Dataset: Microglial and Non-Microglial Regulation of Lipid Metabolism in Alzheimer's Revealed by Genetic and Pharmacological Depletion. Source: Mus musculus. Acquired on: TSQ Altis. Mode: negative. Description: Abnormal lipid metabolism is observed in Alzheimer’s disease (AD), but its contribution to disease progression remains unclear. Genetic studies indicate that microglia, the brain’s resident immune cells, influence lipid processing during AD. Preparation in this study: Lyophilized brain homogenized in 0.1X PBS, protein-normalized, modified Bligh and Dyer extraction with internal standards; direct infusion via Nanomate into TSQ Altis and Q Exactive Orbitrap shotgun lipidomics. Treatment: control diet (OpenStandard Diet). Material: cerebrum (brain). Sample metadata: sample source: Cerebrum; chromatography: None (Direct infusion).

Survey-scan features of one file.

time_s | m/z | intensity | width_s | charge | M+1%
8 | 916.5 | 3.6e4 | 8 | - | -
9 | 750.9 | 1.0e5 | 5 | - | -
9 | 636.8 | 9.6e4 | 18 | - | -
9 | 858.5 | 9.0e4 | 21 | - | -
9 | 671.3 | 8.9e4 | 10 | - | -
9 | 720.0 | 8.8e4 | 11 | - | -
9 | 727.3 | 8.8e4 | 21 | - | -
9 | 887.6 | 8.3e4 | 11 | - | -
9 | 857.0 | 8.2e4 | 3 | - | -
9 | 805.0 | 8.0e4 | 14 | - | -
9 | 738.6 | 8.0e4 | 18 | - | -
9 | 909.5 | 7.7e4 | 5 | 1 | 83
9 | 895.4 | 7.5e4 | 12 | - | -
9 | 874.9 | 7.3e4 | 6 | - | -
9 | 651.8 | 7.3e4 | 17 | - | -
9 | 910.9 | 7.2e4 | 9 | - | -
9 | 631.2 | 7.2e4 | 10 | - | -
9 | 866.7 | 7.0e4 | 22 | - | -
9 | 775.6 | 7.0e4 | 7 | - | -
9 | 826.4 | 6.9e4 | 10 | - | -
9 | 956.6 | 6.6e4 | 5 | 1 | 75
9 | 846.2 | 6.4e4 | 6 | - | -
9 | 784.1 | 6.4e4 | 18 | - | -
9 | 876.6 | 6.3e4 | 17 | - | -
9 | 871.7 | 6.1e4 | 16 | - | -
9 | 994.5 | 5.9e4 | 8 | - | -
9 | 674.3 | 5.8e4 | 5 | - | -
9 | 696.5 | 5.8e4 | 8 | - | -
9 | 985.4 | 5.5e4 | 13 | - | -
9 | 971.2 | 5.4e4 | 18 | - | -
9 | 627.4 | 5.3e4 | 3 | - | -
9 | 785.9 | 5.1e4 | 8 | - | -
9 | 924.2 | 4.9e4 | 17 | - | -
10 | 789.5 | 1.1e5 | 7 | - | -
10 | 720.8 | 1.0e5 | 10 | - | -
10 | 646.9 | 9.5e4 | 18 | - | -
10 | 689.0 | 9.0e4 | 19 | - | -
10 | 695.8 | 8.9e4 | 11 | - | -
10 | 721.7 | 8.9e4 | 7 | - | -
10 | 632.9 | 8.8e4 | 24 | - | -
10 | 716.1 | 8.7e4 | 9 | - | -
10 | 643.8 | 8.3e4 | 20 | - | -
10 | 717.9 | 8.2e4 | 16 | - | -
10 | 655.9 | 8.0e4 | 21 | - | -
10 | 779.5 | 7.9e4 | 17 | - | -
10 | 734.0 | 7.8e4 | 9 | - | -
10 | 635.1 | 7.8e4 | 10 | - | -
10 | 727.8 | 7.8e4 | 10 | - | -
10 | 782.3 | 7.8e4 | 9 | - | -
10 | 645.9 | 7.7e4 | 18 | - | -
10 | 772.6 | 7.7e4 | 18 | - | -
10 | 752.8 | 7.6e4 | 18 | - | -
10 | 668.8 | 7.5e4 | 8 | - | -
10 | 839.6 | 7.3e4 | 18 | - | -
10 | 830.8 | 7.0e4 | 13 | - | -
10 | 941.8 | 6.8e4 | 8 | - | -
10 | 648.7 | 6.7e4 | 6 | - | -
10 | 791.2 | 6.7e4 | 6 | - | -
10 | 980.4 | 6.3e4 | 7 | - | -
10 | 913.0 | 6.2e4 | 9 | 1 | 71
10 | 915.1 | 6.0e4 | 6 | - | -
10 | 666.7 | 6.0e4 | 22 | - | -
10 | 879.9 | 5.6e4 | 9 | - | -
10 | 705.3 | 5.5e4 | 14 | - | -
10 | 974.8 | 5.1e4 | 12 | - | -
10 | 947.3 | 4.5e4 | 11 | - | -
10 | 935.1 | 4.3e4 | 7 | - | -
10 | 769.8 | 1.1e5 | 7 | - | -
10 | 700.4 | 1.1e5 | 10 | - | -
10 | 742.2 | 1.0e5 | 6 | - | -
10 | 684.1 | 1.0e5 | 16 | - | -
10 | 764.5 | 1.0e5 | 25 | - | -
10 | 911.4 | 1.0e5 | 8 | - | -
10 | 758.2 | 9.6e4 | 16 | - | -
10 | 743.1 | 8.9e4 | 14 | - | -
10 | 757.3 | 8.7e4 | 5 | - | -
10 | 761.1 | 8.4e4 | 18 | - | -
10 | 691.8 | 8.4e4 | 16 | - | -
10 | 626.8 | 8.3e4 | 12 | - | -
10 | 707.8 | 8.2e4 | 10 | - | -
10 | 749.7 | 8.0e4 | 8 | - | -
10 | 690.9 | 7.6e4 | 12 | - | -
10 | 702.9 | 7.6e4 | 20 | - | -
10 | 892.8 | 7.5e4 | 15 | 1 | 70
10 | 674.8 | 7.4e4 | 9 | - | -
10 | 705.9 | 7.4e4 | 15 | - | -
10 | 634.2 | 7.4e4 | 12 | - | -
10 | 663.9 | 7.4e4 | 10 | - | -
10 | 898.0 | 7.2e4 | 5 | 1 | 86
10 | 644.5 | 7.0e4 | 11 | - | -
10 | 741.0 | 7.0e4 | 18 | - | -
10 | 848.2 | 7.0e4 | 3 | - | -
10 | 908.9 | 6.7e4 | 9 | - | -
10 | 820.1 | 6.6e4 | 7 | - | -
10 | 653.4 | 6.2e4 | 6 | - | -
10 | 823.5 | 6.2e4 | 9 | - | -
10 | 879.0 | 6.0e4 | 12 | - | -
10 | 732.8 | 5.8e4 | 7 | - | -
10 | 959.9 | 5.7e4 | 10 | - | -
10 | 711.9 | 4.8e4 | 8 | - | -
